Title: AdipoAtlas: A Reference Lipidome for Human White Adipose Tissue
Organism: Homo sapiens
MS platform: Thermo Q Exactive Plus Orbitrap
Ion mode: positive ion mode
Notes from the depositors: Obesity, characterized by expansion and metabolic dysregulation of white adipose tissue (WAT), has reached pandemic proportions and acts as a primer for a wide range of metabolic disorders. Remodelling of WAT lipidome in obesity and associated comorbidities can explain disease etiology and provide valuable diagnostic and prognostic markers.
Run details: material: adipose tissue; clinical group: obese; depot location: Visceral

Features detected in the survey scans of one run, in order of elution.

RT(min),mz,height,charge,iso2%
6.76,425.266,7.1e5,1,-
6.77,141.000,2.7e6,-,-
6.77,103.956,1.2e6,-,-
6.77,351.250,7.8e5,-,-
6.80,177.055,1.1e6,-,-
6.81,141.000,2.8e6,-,-
6.81,226.951,1.3e6,-,-
6.82,214.084,7.9e5,-,-
6.86,642.478,7.6e5,-,-
6.88,216.085,5.7e6,-,-
6.88,214.084,7.5e5,-,-
6.88,121.966,7.0e5,-,-
6.89,141.000,3.1e6,-,-
6.89,103.956,1.3e6,-,-
6.89,214.095,8.2e5,-,-
6.89,255.232,7.0e5,1,-
6.91,598.452,8.0e5,1,-
6.91,425.287,5.3e5,1,-
6.95,171.138,2.7e6,1,-
6.95,403.305,1.3e6,-,-
6.99,554.426,1.0e6,1,-
7.00,510.400,1.3e6,-,-
7.02,223.096,5.4e5,-,-
7.03,214.084,9.3e5,-,-
7.04,285.221,5.5e5,-,-
7.07,480.345,2.0e6,1,-
7.07,401.266,1.6e6,1,-
7.10,466.374,1.7e6,1,-
7.10,340.285,5.9e5,1,-
7.11,214.084,9.3e5,-,-
7.13,380.277,7.1e5,1,-
7.18,422.347,1.8e6,1,4
7.19,440.410,2.1e6,1,5
7.19,214.085,6.2e5,-,-
7.19,438.298,6.1e5,1,-
7.20,223.096,6.2e5,-,-
7.22,100.076,5.6e6,-,-
7.22,401.341,6.7e5,1,-
7.23,361.295,6.4e5,1,-
7.24,105.954,5.9e5,-,-
7.25,378.321,1.8e6,1,-
7.27,214.084,8.8e5,-,-
7.27,255.232,6.4e5,-,-
7.27,482.360,7.1e5,-,-
7.31,427.357,9.7e5,1,-
7.31,438.379,5.5e5,1,-
7.31,481.314,5.1e5,-,-
7.32,377.266,2.6e6,1,3
7.32,485.360,1.1e6,1,-
7.32,317.269,8.8e5,-,-
7.33,393.240,6.5e5,1,8
7.34,339.251,1.0e6,1,-
7.34,334.295,5.7e5,1,-
7.35,372.311,5.5e5,-,-
7.36,270.279,1.2e6,1,-
7.36,214.095,7.3e5,-,-
7.38,400.306,8.4e5,1,-
7.39,680.421,1.6e6,-,-
7.39,466.425,9.0e5,1,8
7.39,394.353,5.0e5,1,-
7.42,214.084,9.0e5,-,-
7.43,674.462,3.2e6,1,10
7.44,679.418,4.0e6,-,-
7.44,695.392,3.3e6,1,-
7.54,288.922,1.3e6,-,-
7.55,322.272,1.0e6,-,-
7.56,300.290,2.8e6,1,2
7.56,289.274,5.9e5,1,-
7.59,269.226,1.6e6,1,3
7.59,103.956,1.3e6,-,-
7.60,226.951,1.6e6,-,-
7.61,220.935,9.8e5,-,-
7.61,214.084,7.5e5,-,-
7.64,214.095,7.1e5,-,-
7.66,146.980,4.6e6,-,-
7.71,214.085,8.0e5,-,-
7.71,158.964,4.9e5,-,-
7.77,159.011,7.4e5,-,-
7.81,214.084,9.1e5,-,-
7.85,146.980,4.6e6,-,-
7.85,103.956,1.3e6,-,-
7.85,105.954,6.7e5,-,-
7.85,373.211,4.9e5,-,-
7.86,214.084,9.2e5,-,-
7.89,348.287,6.3e5,1,-
7.90,326.305,1.8e6,1,-
7.91,100.076,5.1e6,-,-
7.93,101.080,6.2e5,-,-
7.95,360.311,7.2e5,-,-
7.96,382.293,7.0e5,1,-
7.98,125.986,1.4e6,-,-
8.00,214.085,7.7e5,-,-
8.01,223.096,6.1e5,-,-
8.02,214.095,8.7e5,-,-
8.04,118.065,2.2e6,-,-
8.04,367.183,8.2e5,1,-
8.04,103.956,1.3e6,-,-
8.04,159.011,8.0e5,-,-
8.04,361.166,7.1e5,1,-
8.04,336.326,5.1e5,-,-
8.05,716.473,2.6e6,1,12
8.07,141.000,3.3e6,-,-
8.07,159.030,6.4e5,-,-
8.08,100.076,5.4e6,-,-
8.08,121.966,7.0e5,-,-
8.09,354.337,9.5e5,-,-
8.10,524.371,1.9e6,1,-
8.10,430.389,1.5e6,1,-
8.10,721.428,1.3e6,1,11
8.10,737.402,5.8e5,1,-
8.10,102.092,3.9e6,-,-
8.10,177.055,1.2e6,-,-
8.10,428.373,9.4e5,1,-
8.10,429.154,5.3e5,1,-
8.12,214.084,1.1e6,-,-
8.12,262.166,7.2e5,1,-
8.13,496.348,5.6e5,2,-
8.16,223.096,6.2e5,-,-
8.17,159.011,8.2e5,1,-
8.17,400.379,1.2e6,-,-
8.20,354.300,2.8e6,1,2
8.20,474.335,5.5e5,2,-
8.21,504.441,3.2e6,1,6
8.21,394.293,3.0e6,1,4
8.23,214.084,9.0e5,-,-
8.24,310.274,5.7e5,-,-
8.25,417.199,6.4e5,1,-
8.26,214.095,7.8e5,-,-
8.27,349.211,1.1e6,-,-
8.28,146.980,4.7e6,-,-
8.28,496.421,5.6e5,-,-
8.29,100.076,5.5e6,-,-
8.29,177.055,1.2e6,-,-
8.34,583.415,1.1e6,1,-
8.34,452.394,8.3e5,1,-
8.36,223.096,5.6e5,-,-
8.40,288.922,1.4e6,-,-
8.40,216.923,6.0e5,-,-
8.41,220.935,8.8e5,-,-
8.42,395.277,1.7e6,1,-
8.42,355.284,7.0e5,1,-
8.42,226.951,1.6e6,-,-
8.43,223.096,6.1e5,-,-
8.44,100.076,5.4e6,-,-
8.44,408.368,9.4e5,1,-
8.46,214.084,8.1e5,-,-
8.48,214.095,6.4e5,-,-
8.53,100.076,5.4e6,-,-
8.55,145.986,5.2e5,-,-
8.57,364.342,1.1e6,1,-
8.57,375.227,6.1e5,-,-
8.58,118.065,2.0e6,-,-
8.58,387.182,1.1e6,-,-
8.58,347.315,4.8e5,1,-
8.59,546.353,3.1e6,1,5
8.60,325.211,2.0e6,-,-
8.60,393.199,1.6e6,1,-
8.60,354.269,1.5e6,1,-
8.60,214.084,1.0e6,-,-
8.60,223.096,5.7e5,-,-
8.62,114.092,1.2e6,-,-
8.62,421.253,6.4e5,-,-
8.63,118.065,2.0e6,-,-
8.67,303.289,1.5e6,1,-
8.67,308.295,6.5e5,1,-
8.68,282.279,1.7e6,1,-
8.68,223.096,6.0e5,-,-
8.68,320.316,1.1e6,1,-
8.69,121.966,7.3e5,-,-
8.70,141.000,3.2e6,-,-
8.70,149.023,1.5e6,-,-
8.70,103.956,1.3e6,-,-
8.70,159.011,8.6e5,-,-
8.71,506.457,2.5e6,1,7
8.73,100.076,5.4e6,-,-
8.74,159.011,8.4e5,-,-
8.74,223.096,6.0e5,-,-
8.74,104.107,2.1e6,1,-
8.74,758.483,1.2e6,-,-
8.76,386.326,2.8e6,-,-
8.76,363.253,6.1e5,1,-
8.79,387.329,6.1e5,-,-
8.81,339.289,6.2e5,1,-
8.82,118.065,2.1e6,-,-
8.82,177.055,1.3e6,-,-
8.83,141.000,3.2e6,-,-
8.83,357.300,2.2e6,1,3
8.83,374.326,1.8e6,1,-
8.83,228.196,6.9e5,1,-
8.84,395.256,1.9e6,-,-
8.84,214.084,8.3e5,-,-
8.84,447.269,5.1e5,-,-
8.86,104.107,1.3e6,-,-
8.86,159.011,8.3e5,-,-
8.89,146.980,4.8e6,-,-
8.95,214.084,8.5e5,-,-
8.97,103.956,1.4e6,1,-
8.98,214.084,9.6e5,-,-
8.99,220.935,8.2e5,-,-
9.00,326.305,5.8e5,-,-
